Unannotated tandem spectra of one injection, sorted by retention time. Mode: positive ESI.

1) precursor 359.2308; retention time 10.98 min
[
90.9429: 6
158.9402: 12
222.9535: 4
359.2324: 100
]

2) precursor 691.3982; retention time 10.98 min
[
90.9450: 3
142.9127: 25
158.9393: 4
226.9335: 4
559.1412: 2
621.3928: 20
622.4019: 13
623.4083: 100
624.4113: 33
625.4164: 18
627.4028: 7
628.4040: 3
657.3730: 2
689.5146: 4
]

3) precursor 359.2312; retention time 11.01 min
[
90.9454: 16
357.1922: 4
359.2310: 100
]

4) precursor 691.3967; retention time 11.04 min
[
142.9131: 29
217.0694: 2
226.9351: 3
621.3925: 11
622.3975: 5
623.4097: 100
624.4122: 40
625.4180: 10
627.4201: 4
657.3720: 3
]

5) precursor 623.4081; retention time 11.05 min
[
142.9123: 40
144.9098: 3
160.9264: 3
216.9079: 2
226.9330: 1
331.9440: 2
351.9541: 3
352.9464: 2
373.9553: 2
393.9673: 4
411.9744: 2
413.9696: 3
415.9662: 2
455.9827: 5
475.9900: 4
477.9855: 8
478.9890: 2
540.0042: 22
541.0121: 2
558.0172: 8
621.3937: 12
623.4086: 100
]

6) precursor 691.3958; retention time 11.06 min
[
142.9113: 16
160.9295: 2
226.9325: 3
559.5150: 3
621.3896: 10
622.4067: 5
623.4077: 100
624.4131: 43
625.4117: 11
626.4069: 3
627.4005: 3
]

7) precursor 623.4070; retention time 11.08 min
[
142.9128: 48
144.9102: 2
158.9411: 2
160.9265: 3
216.9035: 1
226.9322: 3
287.9340: 2
289.9284: 2
292.9131: 1
331.9390: 2
351.9503: 2
391.9726: 2
393.9680: 2
413.9742: 2
415.9692: 3
455.9803: 4
475.9926: 4
477.9837: 8
540.0029: 20
558.0121: 6
621.3937: 10
623.4071: 100
]

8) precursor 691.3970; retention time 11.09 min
[
142.9133: 14
216.9055: 3
621.3893: 11
622.3885: 3
623.4072: 100
624.4102: 32
625.4126: 8
]

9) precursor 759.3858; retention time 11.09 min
[
101.0403: 4
142.9127: 14
158.9383: 3
226.9397: 2
559.1321: 2
621.3932: 15
622.4051: 4
623.4089: 100
624.4113: 38
625.4044: 17
626.4105: 7
691.3967: 3
694.4650: 3
]

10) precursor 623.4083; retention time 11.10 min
[
90.9436: 2
125.9607: 2
142.9125: 43
144.9110: 2
160.9278: 4
226.9327: 2
268.9765: 2
287.9321: 2
331.9452: 3
351.9481: 5
353.9490: 2
393.9644: 6
413.9735: 2
415.9633: 3
455.9831: 3
475.9897: 3
477.9863: 8
540.0046: 20
541.0037: 2
558.0148: 6
621.3926: 10
623.4077: 100
]

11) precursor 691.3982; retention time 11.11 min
[
142.9129: 21
158.9394: 3
226.9328: 4
621.3939: 8
622.3965: 3
623.4084: 100
624.4092: 41
625.4162: 13
]

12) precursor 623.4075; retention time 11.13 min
[
142.9124: 52
144.9094: 3
158.9402: 3
226.9322: 4
237.0651: 4
290.9168: 2
331.9384: 3
351.9528: 3
353.9403: 3
393.9599: 5
413.9725: 7
415.9671: 6
455.9832: 6
457.9789: 2
475.9849: 4
477.9866: 11
540.0063: 26
541.0053: 2
558.0101: 5
559.1466: 3
621.4071: 6
623.4081: 100
]

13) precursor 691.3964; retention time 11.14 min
[
142.9125: 27
158.9403: 2
621.3926: 7
621.4530: 2
622.4016: 4
623.4061: 100
624.4083: 44
625.4048: 8
689.5333: 2
]

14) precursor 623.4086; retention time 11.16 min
[
142.9131: 57
160.9247: 4
289.9318: 4
290.9154: 2
309.9380: 2
331.9497: 2
333.9381: 3
349.9509: 3
351.9518: 5
393.9616: 8
411.9720: 4
413.9725: 6
415.9561: 3
455.9830: 7
475.9930: 6
477.9829: 12
478.9727: 4
540.0085: 22
541.0064: 3
558.0155: 10
621.3902: 9
623.4089: 100
]

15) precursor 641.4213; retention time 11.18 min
[
142.9140: 7
200.9329: 3
311.1280: 2
638.4212: 3
639.4037: 3
641.4184: 100
]

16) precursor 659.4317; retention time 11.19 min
[
109.0714: 2
142.9129: 100
144.9082: 5
158.9400: 4
179.0547: 2
539.4727: 3
621.3869: 2
623.4013: 3
656.4493: 2
657.3707: 4
659.4362: 36
]

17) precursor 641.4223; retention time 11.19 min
[
132.9597: 2
164.8955: 2
191.0083: 2
302.9616: 2
394.1050: 2
437.1894: 5
638.4203: 2
639.4114: 4
641.4200: 100
]

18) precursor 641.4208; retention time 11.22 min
[
132.9589: 2
142.9115: 3
158.9367: 2
164.8961: 2
226.9321: 2
369.1544: 2
437.1884: 4
459.1671: 2
561.4625: 3
638.4241: 3
639.4081: 3
641.4181: 100
]

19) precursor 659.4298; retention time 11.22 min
[
142.9123: 100
146.9795: 4
160.9258: 3
226.9378: 3
237.0630: 3
257.0641: 3
456.1221: 2
539.4688: 2
593.4156: 2
623.4071: 9
624.4210: 2
657.4102: 3
659.4315: 45
]

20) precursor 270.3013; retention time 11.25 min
[
97.0679: 4
102.0983: 4
184.1848: 3
186.2006: 32
187.2047: 5
204.0412: 4
226.2384: 15
227.2369: 6
270.3015: 100
]

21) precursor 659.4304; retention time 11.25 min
[
90.9435: 4
142.9127: 100
144.9089: 4
160.9266: 6
164.8960: 4
226.9299: 3
357.2049: 2
389.1652: 2
539.4791: 2
588.5605: 4
623.4017: 6
657.3792: 4
657.4332: 2
659.4301: 43
]

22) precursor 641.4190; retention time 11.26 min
[
90.9436: 3
142.9119: 5
164.8940: 3
299.1206: 2
368.9849: 3
437.1882: 2
638.4158: 2
639.3757: 2
639.4211: 2
641.4199: 100
]

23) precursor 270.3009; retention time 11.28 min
[
114.1007: 8
134.9729: 4
184.1827: 7
185.0544: 4
186.2008: 37
187.2059: 4
226.2355: 18
227.2355: 4
270.3018: 100
]

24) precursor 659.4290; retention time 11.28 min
[
142.9124: 100
144.9122: 3
158.9368: 2
160.9258: 3
623.4183: 5
624.4070: 2
657.3596: 3
659.4286: 38
]

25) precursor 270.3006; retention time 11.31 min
[
97.0678: 4
100.0788: 3
128.1185: 3
133.0753: 3
148.0606: 3
186.2009: 19
187.2029: 7
226.2351: 19
227.2438: 4
268.2508: 5
270.2995: 100
]

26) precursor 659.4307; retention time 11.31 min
[
142.9124: 100
144.9102: 2
160.9262: 3
545.0079: 2
587.5486: 2
588.5531: 5
657.3742: 3
659.4281: 37
]

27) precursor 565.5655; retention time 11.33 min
[
90.9427: 7
142.9120: 3
158.9391: 21
226.9334: 32
281.2820: 12
282.2657: 100
283.2676: 16
284.2762: 3
299.2932: 22
300.2988: 4
309.3144: 18
310.2989: 80
311.3043: 11
327.3236: 20
328.3298: 7
562.5435: 3
563.3715: 2
565.5624: 10
]

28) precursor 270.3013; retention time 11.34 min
[
83.0522: 4
184.1906: 4
186.2012: 29
226.2372: 8
227.2406: 3
230.1226: 4
268.2486: 6
270.3004: 100
]

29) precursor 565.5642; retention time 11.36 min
[
90.9447: 14
142.9125: 8
158.9402: 56
160.9948: 4
197.0592: 3
226.9335: 71
227.9359: 3
281.2850: 14
282.2652: 85
283.2404: 4
283.2685: 16
299.2962: 23
309.3175: 18
310.2993: 100
311.3044: 16
327.3258: 26
328.3298: 3
438.1929: 3
562.3987: 3
563.3838: 4
565.5577: 13
]

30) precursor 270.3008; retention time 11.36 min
[
102.0958: 5
184.1834: 3
186.2001: 36
203.0443: 4
226.2363: 12
227.2390: 3
230.1213: 4
268.2465: 6
270.3003: 100
]

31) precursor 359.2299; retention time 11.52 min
[
90.9429: 15
156.9619: 7
158.9402: 9
226.9314: 7
291.0987: 4
357.1946: 6
359.2314: 100
]

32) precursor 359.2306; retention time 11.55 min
[
90.9434: 24
156.9647: 4
158.9425: 7
357.1849: 6
359.2295: 100
]

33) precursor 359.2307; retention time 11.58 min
[
90.9443: 21
158.9424: 8
224.9898: 5
359.2291: 100
]

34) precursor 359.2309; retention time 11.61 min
[
90.9439: 11
158.9387: 10
357.1991: 4
359.2322: 100
]

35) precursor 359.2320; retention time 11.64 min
[
90.9429: 27
158.9397: 14
222.9656: 6
293.1304: 4
303.0851: 4
357.1928: 5
357.2497: 4
359.2299: 100
]

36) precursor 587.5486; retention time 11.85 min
[
158.9428: 4
226.9296: 2
353.1680: 2
519.2510: 4
587.5477: 100
]

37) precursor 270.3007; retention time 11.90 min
[
134.9736: 5
184.1837: 5
186.1994: 38
187.1996: 5
226.2330: 16
227.2383: 5
270.3026: 100
]

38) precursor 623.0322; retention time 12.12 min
[
142.9126: 24
226.9342: 7
269.9206: 5
311.9311: 4
329.9453: 4
331.9426: 7
353.9475: 5
393.9638: 15
411.9734: 4
413.9712: 7
415.9679: 10
455.9832: 15
457.9784: 5
475.9907: 17
477.9860: 36
478.9681: 4
540.0046: 77
541.0065: 8
558.0136: 27
559.0173: 4
621.3984: 31
623.0325: 100
]

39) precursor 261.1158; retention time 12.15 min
[
90.9450: 10
189.0723: 7
219.0968: 5
248.0915: 6
261.1149: 100
]

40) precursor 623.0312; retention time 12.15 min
[
142.9120: 14
289.9259: 4
331.9432: 10
351.9495: 7
393.9654: 19
413.9691: 8
415.9678: 10
455.9827: 12
475.9880: 14
477.9856: 25
478.9842: 4
540.0030: 79
541.0112: 5
558.0131: 26
621.3953: 21
623.0327: 100
]

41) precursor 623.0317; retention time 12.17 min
[
142.9127: 13
269.9233: 4
287.9339: 4
289.9286: 6
331.9426: 8
333.9413: 4
351.9479: 4
353.9465: 4
373.9549: 4
393.9626: 17
413.9691: 10
415.9677: 11
455.9809: 14
457.9785: 5
475.9911: 20
477.9879: 31
478.9876: 4
540.0047: 89
541.0052: 8
558.0150: 26
621.3951: 17
623.0319: 100
]

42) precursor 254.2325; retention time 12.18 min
[
69.0331: 9
83.0504: 9
97.0688: 12
100.0823: 7
114.0997: 6
123.0872: 4
128.1157: 6
137.1130: 4
142.1347: 4
184.8667: 6
210.2028: 13
212.2180: 100
213.2247: 15
252.2125: 6
254.2333: 17
]

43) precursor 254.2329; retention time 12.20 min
[
69.0333: 7
81.0342: 5
83.0517: 10
95.0521: 4
109.0719: 4
123.0868: 3
128.1169: 5
137.1062: 5
166.9612: 3
195.1531: 2
210.2017: 7
212.2184: 100
213.2230: 9
214.0910: 3
254.2314: 30
]

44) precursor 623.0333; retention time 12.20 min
[
142.9129: 6
158.9425: 4
200.9323: 6
216.9033: 8
226.9346: 11
289.9315: 5
331.9441: 8
351.9504: 6
353.9467: 4
393.9643: 21
413.9686: 12
415.9673: 9
455.9799: 13
457.9811: 7
475.9898: 16
477.9856: 31
478.9870: 4
540.0035: 82
541.0077: 8
558.0170: 22
621.3967: 6
623.0330: 100
]

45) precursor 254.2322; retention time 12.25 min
[
69.0330: 5
81.0360: 4
83.0503: 6
85.0690: 4
97.0689: 4
109.0715: 4
115.9340: 3
123.0890: 3
128.1151: 3
137.1062: 4
137.9019: 3
167.0643: 3
170.1636: 5
193.1750: 2
210.2026: 6
212.2178: 100
213.2206: 17
214.0959: 3
226.0932: 2
254.2316: 16
]

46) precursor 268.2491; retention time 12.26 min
[
81.0358: 3
83.0527: 4
97.0687: 4
100.0816: 3
128.1168: 3
142.1352: 3
151.1262: 3
156.8656: 3
156.9210: 3
172.0610: 4
174.8799: 3
186.2017: 16
207.2007: 3
226.2350: 100
227.2415: 11
268.2477: 13
]

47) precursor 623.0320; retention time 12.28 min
[
289.9302: 5
331.9417: 9
351.9527: 7
353.9460: 4
393.9624: 17
413.9692: 10
415.9660: 12
455.9822: 15
457.9770: 5
475.9893: 18
477.9847: 30
540.0034: 79
541.0051: 10
558.0147: 29
623.0322: 100
]

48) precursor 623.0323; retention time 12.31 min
[
289.9308: 4
331.9427: 7
351.9506: 5
393.9630: 17
413.9702: 9
415.9650: 10
455.9824: 13
457.9785: 4
475.9900: 16
477.9850: 28
478.9811: 5
540.0043: 79
541.0059: 9
558.0150: 25
623.0318: 100
]

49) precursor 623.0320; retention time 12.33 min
[
289.9303: 5
290.9156: 4
291.9248: 4
331.9438: 10
351.9506: 7
393.9630: 19
395.9572: 4
413.9691: 13
415.9663: 11
455.9825: 16
457.9764: 6
475.9893: 21
477.9853: 35
540.0039: 86
541.0066: 11
558.0143: 23
623.0319: 100
]

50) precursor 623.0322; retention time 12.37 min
[
289.9299: 5
331.9433: 9
351.9504: 6
353.9458: 4
393.9632: 18
413.9706: 9
415.9657: 11
455.9826: 15
457.9787: 6
475.9904: 18
477.9853: 29
540.0039: 84
541.0068: 9
558.0150: 25
623.0322: 100
]

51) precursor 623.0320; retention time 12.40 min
[
289.9291: 5
290.9120: 4
331.9424: 8
351.9508: 7
373.9542: 4
393.9623: 18
413.9690: 10
415.9662: 10
455.9825: 14
457.9789: 5
475.9883: 18
477.9850: 32
478.9842: 4
540.0037: 82
541.0089: 9
558.0161: 25
623.0319: 100
]

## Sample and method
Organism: Cyanobacteria
Instrument: maXis
Method: C18 reversed phase, ESI, maXis Q-TOF
Study: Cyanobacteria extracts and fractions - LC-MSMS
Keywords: Cyanobacteria
MassIVE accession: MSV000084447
